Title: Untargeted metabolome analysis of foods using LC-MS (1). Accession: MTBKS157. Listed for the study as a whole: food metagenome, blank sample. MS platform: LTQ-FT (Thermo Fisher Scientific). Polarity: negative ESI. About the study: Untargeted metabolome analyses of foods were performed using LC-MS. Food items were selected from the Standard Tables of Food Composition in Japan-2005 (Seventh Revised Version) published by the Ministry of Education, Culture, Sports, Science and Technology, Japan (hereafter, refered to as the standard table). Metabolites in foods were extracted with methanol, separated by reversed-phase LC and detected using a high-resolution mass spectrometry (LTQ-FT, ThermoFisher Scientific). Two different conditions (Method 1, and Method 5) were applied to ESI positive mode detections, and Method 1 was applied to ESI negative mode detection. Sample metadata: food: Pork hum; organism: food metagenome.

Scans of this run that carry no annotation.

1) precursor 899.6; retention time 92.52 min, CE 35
377.2	10
438.4	100
838.6	3

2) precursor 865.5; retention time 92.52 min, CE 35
241.1	17
255.4	27
271.1	8
293.4	27
296.9	24
311.2	39
391.5	30
447.3	100
553.4	87
554.4	13
571.4	94
609.3	72
703.5	23
718.2	8
753.9	7
761.5	22
778.5	15
803.5	9
813.3	21
819.0	8
846.8	8
847.6	19

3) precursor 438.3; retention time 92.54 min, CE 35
140.0	3
377.3	100
378.3	32
395.3	3

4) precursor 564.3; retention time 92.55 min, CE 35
496.3	4
504.4	100

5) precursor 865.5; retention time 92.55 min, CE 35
255.3	64
275.2	13
293.4	28
298.2	9
309.5	10
311.4	100
391.4	54
407.4	14
438.5	29
447.3	55
457.5	9
553.3	71
554.3	16
569.5	8
571.5	34
609.4	66
613.0	21
627.6	10
703.4	28
785.4	8
814.5	23
847.4	14

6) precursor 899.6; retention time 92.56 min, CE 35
377.4	9
438.5	100
838.3	3

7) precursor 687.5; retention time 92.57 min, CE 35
193.1	3
255.3	16
263.1	2
272.2	2
293.4	19
356.5	4
391.3	2
426.6	2
431.5	3
536.3	3
548.9	3
575.5	3
583.5	3
621.4	13
640.8	5
641.8	6
643.2	5
651.2	5
669.5	100

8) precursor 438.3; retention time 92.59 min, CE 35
140.0	3
377.4	100
378.3	20
395.3	3

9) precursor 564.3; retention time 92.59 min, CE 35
496.3	4
504.5	100

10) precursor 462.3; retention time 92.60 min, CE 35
139.9	5
196.0	78
209.0	3
224.0	3
265.4	20
399.6	2
401.4	100
426.2	3
444.4	4
445.5	10
447.4	21

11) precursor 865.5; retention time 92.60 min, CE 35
241.1	18
255.4	55
289.9	14
311.3	67
315.0	10
391.3	58
438.5	16
447.1	33
454.0	7
553.5	100
554.4	13
569.2	8
571.4	7
595.3	7
609.4	74
664.4	6
684.8	5
703.5	44
815.5	15
821.0	10
843.2	17
847.5	20

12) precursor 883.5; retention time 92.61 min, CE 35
312.2	4
328.5	11
329.3	100
391.3	12
463.4	3
465.4	35
553.5	10
571.4	14
625.5	3
627.4	32
645.3	3
702.8	7
703.5	12
720.9	6
721.6	12
802.7	3
819.9	4
822.4	4
823.5	6
832.6	5
833.7	14
846.8	7

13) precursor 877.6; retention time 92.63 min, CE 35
281.5	3
323.1	7
329.3	3
436.3	3
438.5	30
439.4	4
596.5	2
609.6	5
670.8	6
693.5	7
694.8	4
696.8	7
715.9	7
726.0	3
726.6	6
805.4	7
817.6	36
818.5	100
839.4	2
859.3	15

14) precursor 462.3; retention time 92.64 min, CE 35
140.1	6
196.0	100
265.4	27
401.4	97
418.7	3
426.5	3
443.5	2
444.2	2
445.4	3
447.4	9

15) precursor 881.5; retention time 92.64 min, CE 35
255.3	5
278.6	4
329.3	100
391.1	5
391.8	4
463.2	20
465.3	33
471.3	6
531.2	4
553.5	8
571.3	14
626.2	5
627.5	20
703.5	39
721.4	21
753.6	2
762.8	2
781.1	2
802.7	3
832.5	5
833.7	10
845.2	5

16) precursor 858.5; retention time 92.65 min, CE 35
798.6	100
812.1	2

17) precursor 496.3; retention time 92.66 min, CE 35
435.4	4
438.4	100
458.2	3

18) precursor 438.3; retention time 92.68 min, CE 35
139.9	3
377.3	100
378.4	7
395.2	3

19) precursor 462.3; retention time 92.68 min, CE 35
140.0	5
196.1	94
265.4	28
401.3	100
418.3	3
419.4	3
444.9	4
445.6	4
447.5	8

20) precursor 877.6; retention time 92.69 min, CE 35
311.5	2
377.4	4
437.2	4
438.6	2
457.2	5
492.5	5
525.3	2
526.7	10
553.6	6
571.2	4
669.0	2
690.4	3
693.4	3
694.6	7
738.6	3
779.9	2
818.3	100
818.9	5
819.7	4
830.0	2
855.8	8
860.7	4

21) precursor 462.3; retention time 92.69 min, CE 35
140.0	7
196.0	100
197.1	9
209.1	3
265.3	20
266.5	8
375.3	4
401.3	79
402.3	35
419.4	6
445.3	15
446.3	4
447.4	8
448.4	6

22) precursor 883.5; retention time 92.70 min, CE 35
255.1	23
275.3	4
315.3	3
327.2	10
329.4	100
391.5	7
448.2	6
465.3	45
553.4	31
571.4	20
627.4	50
654.4	4
687.0	18
703.5	40
753.6	3
760.5	9
783.8	4
793.6	8
824.2	9
831.5	6
832.6	3
833.4	59

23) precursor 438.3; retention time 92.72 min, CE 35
140.0	4
377.3	100
378.3	6
395.4	3

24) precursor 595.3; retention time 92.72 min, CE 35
223.0	22
241.1	57
259.2	2
279.2	32
315.1	100
333.3	11
415.4	7
515.3	3
541.2	4
549.2	4
558.5	4
576.8	4

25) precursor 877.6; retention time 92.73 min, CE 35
255.2	10
388.2	9
415.3	3
438.4	11
440.5	14
459.3	4
497.3	3
576.2	6
593.1	7
639.6	8
689.6	9
726.5	6
733.6	6
774.4	6
797.7	3
805.6	3
806.7	10
817.5	21
818.5	100
819.6	7
830.7	10
859.7	10

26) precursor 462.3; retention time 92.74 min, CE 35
140.0	9
140.9	2
196.1	100
197.1	9
265.3	32
266.3	12
401.3	64
402.4	43
445.3	8
447.4	6
448.4	5

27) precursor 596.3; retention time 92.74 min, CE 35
223.1	27
241.0	49
242.0	5
259.1	5
279.3	24
280.2	4
315.1	100
316.0	10
333.1	6
391.5	3
415.2	3
528.5	2
532.2	2
541.4	3
560.3	3
577.5	3

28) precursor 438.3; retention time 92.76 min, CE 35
140.0	2
377.3	100
378.2	5
395.4	2

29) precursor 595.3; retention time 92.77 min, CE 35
219.8	3
223.0	37
241.1	66
279.3	42
299.3	3
315.1	100
333.3	13
415.3	5
433.4	4
459.4	4
466.4	4
546.1	2
549.4	6
550.7	4
557.4	3
559.3	8
576.2	3
577.2	2
578.4	5

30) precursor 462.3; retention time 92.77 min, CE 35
140.0	7
196.0	100
197.0	8
265.3	20
266.3	9
401.3	63
402.4	42
419.4	4
445.4	8
447.6	4

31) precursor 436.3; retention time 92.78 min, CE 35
140.1	6
152.9	4
196.0	100
239.3	22
337.3	2
375.3	86
376.4	3
377.4	4
378.3	7
379.5	3
391.5	2
393.4	4
400.5	6
417.4	4

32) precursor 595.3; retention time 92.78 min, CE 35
222.9	27
241.1	52
279.3	38
280.4	7
295.4	3
315.1	100
316.1	5
331.0	2
333.2	16
357.5	2
415.4	5
532.3	3
542.2	3
565.3	4
577.4	9

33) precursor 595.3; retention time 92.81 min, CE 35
223.0	33
241.0	52
259.1	3
279.3	42
315.1	100
333.2	6
343.3	3
415.3	3
531.1	6
533.9	3
534.7	3
544.9	3
551.6	3
557.3	2
558.4	4
559.5	3
577.7	8
588.6	3

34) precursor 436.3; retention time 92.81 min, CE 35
140.0	5
196.0	100
239.2	24
367.8	2
375.3	80
377.3	3
378.3	2
393.3	6
400.3	4
417.5	4

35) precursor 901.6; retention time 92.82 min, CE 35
378.3	9
438.4	33
439.3	100
462.4	17
520.3	16
530.5	15
534.5	12
589.1	15
619.6	22
624.3	27
639.3	8
667.6	28
741.7	47
773.9	5
830.2	28
842.5	23
855.6	11
865.1	17

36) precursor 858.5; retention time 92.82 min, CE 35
431.0	4
705.8	3
727.5	3
778.6	10
798.0	17
798.6	100

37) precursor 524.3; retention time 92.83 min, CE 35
437.4	4
464.4	100
488.2	4

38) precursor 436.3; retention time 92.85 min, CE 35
140.1	10
196.1	100
239.3	25
340.6	2
355.1	3
375.3	75
378.1	5
391.5	3
392.9	3
400.2	4
401.0	3
417.5	12
418.4	2

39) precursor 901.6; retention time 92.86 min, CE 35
438.2	64
439.5	89
440.7	52
462.5	44
467.0	26
530.7	19
653.4	100
683.2	36
717.8	72
796.6	25
797.3	65
799.7	12
823.7	19
840.2	57
842.2	32

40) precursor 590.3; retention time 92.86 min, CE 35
305.3	5
506.3	4
522.5	3
529.8	7
530.5	100
531.5	2
554.4	5
572.4	5

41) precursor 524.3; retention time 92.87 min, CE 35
437.4	6
464.4	100
466.1	4
478.3	3
488.1	5

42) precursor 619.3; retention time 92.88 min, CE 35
223.0	17
241.0	21
259.4	5
283.0	5
295.4	11
303.3	100
307.4	7
315.1	40
367.2	5
381.4	7
439.2	19
447.2	14
462.4	7
493.5	11
542.6	4
546.2	4
557.7	5
563.4	9
573.0	8
587.5	6
601.0	10
601.8	7

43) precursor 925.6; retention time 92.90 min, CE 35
297.2	23
329.3	100
343.3	73
402.4	67
433.5	20
436.3	65
439.3	41
462.4	70
463.4	42
464.2	52
637.5	19
641.4	20
644.5	28
743.5	36
745.5	80
864.5	32
865.6	46
866.5	95
867.6	37
881.5	56
889.5	34
907.4	19

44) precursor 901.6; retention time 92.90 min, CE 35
337.2	21
438.2	85
439.5	63
440.7	28
464.4	46
534.3	30
591.5	40
605.4	41
607.1	16
629.4	25
647.6	20
686.6	20
773.6	36
797.7	57
821.7	98
827.4	100
832.9	58
841.4	26
845.6	65
849.8	40
865.5	51
883.6	73

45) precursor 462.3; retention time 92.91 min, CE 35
140.0	7
153.0	2
168.0	2
196.0	100
197.0	28
198.1	11
255.2	2
265.3	11
266.2	30
267.4	6
351.3	2
375.4	46
393.4	5
401.3	10
402.3	79
403.4	43
420.2	6
446.2	3
447.4	10
448.3	5
449.3	3

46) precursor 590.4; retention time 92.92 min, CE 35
305.4	3
522.5	5
529.1	3
530.4	100
554.4	7
571.8	3

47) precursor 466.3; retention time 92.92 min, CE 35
196.1	2
269.3	100
377.4	2
448.7	9
449.4	23

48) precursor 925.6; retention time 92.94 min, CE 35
329.3	41
353.5	11
355.3	10
401.6	9
434.1	11
438.4	17
462.4	100
463.4	51
464.4	21
465.3	43
479.3	45
507.5	9
627.1	18
641.2	13
669.0	9
683.4	11
763.3	28
770.1	17
811.3	15
829.4	14
865.6	13
866.5	56

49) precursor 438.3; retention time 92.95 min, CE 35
140.0	4
377.3	100
378.3	24
395.3	4

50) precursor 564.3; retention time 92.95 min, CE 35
496.3	2
504.3	100
518.4	3

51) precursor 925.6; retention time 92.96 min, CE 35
344.4	7
345.2	22
438.4	26
440.5	8
462.0	13
462.6	18
463.5	31
464.4	16
596.5	7
613.2	6
641.4	6
643.7	6
727.5	6
763.4	7
775.5	24
802.5	7
808.5	8
828.4	7
855.3	8
867.6	100
880.4	6
894.5	7

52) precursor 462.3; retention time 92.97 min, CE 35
139.9	8
153.0	4
196.0	100
197.1	40
198.0	13
265.4	11
266.3	23
267.3	9
375.3	29
401.5	12
402.3	92
403.3	46
420.3	6
446.5	4
447.3	7
448.4	3
449.4	3

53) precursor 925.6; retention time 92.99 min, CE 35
297.4	15
329.5	42
433.4	15
436.7	20
438.6	39
439.5	14
462.4	78
463.5	100
464.6	15
479.4	68
566.3	17
613.2	37
640.1	19
715.2	14
755.6	15
863.5	26
865.7	26
866.7	25
875.8	27
879.5	14
889.3	21
907.7	69

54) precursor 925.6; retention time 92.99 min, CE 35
288.9	5
296.6	4
299.6	2
329.2	4
462.5	7
463.5	7
465.4	3
479.3	5
553.1	8
657.5	3
743.4	5
775.7	6
855.8	5
866.9	21
867.6	100
880.8	3

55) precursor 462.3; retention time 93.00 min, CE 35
140.0	6
153.0	2
196.0	100
197.0	31
198.0	6
265.3	10
266.3	22
267.4	4
375.4	12
401.3	12
402.3	100
403.3	24
420.4	4
447.4	4
448.3	3

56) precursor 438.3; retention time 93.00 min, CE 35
140.0	2
377.4	100
378.4	21
395.3	3

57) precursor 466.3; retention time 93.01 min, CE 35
196.0	2
214.1	2
269.2	100
404.4	2
448.6	2
449.3	20

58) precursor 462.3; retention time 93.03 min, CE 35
140.0	7
196.0	100
265.3	27
401.3	93
419.3	4

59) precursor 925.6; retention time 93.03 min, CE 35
343.0	3
372.4	4
418.9	6
462.6	8
463.9	8
544.4	5
550.6	3
596.5	3
642.1	2
743.6	3
867.5	100

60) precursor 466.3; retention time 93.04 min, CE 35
269.3	100
449.3	14

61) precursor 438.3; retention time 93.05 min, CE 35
140.0	4
377.3	100
378.3	21
395.3	3

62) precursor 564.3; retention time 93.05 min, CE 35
462.5	2
504.3	100
518.3	3
520.2	2

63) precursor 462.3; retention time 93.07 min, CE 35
140.0	6
196.0	86
265.3	24
401.4	100
419.4	3
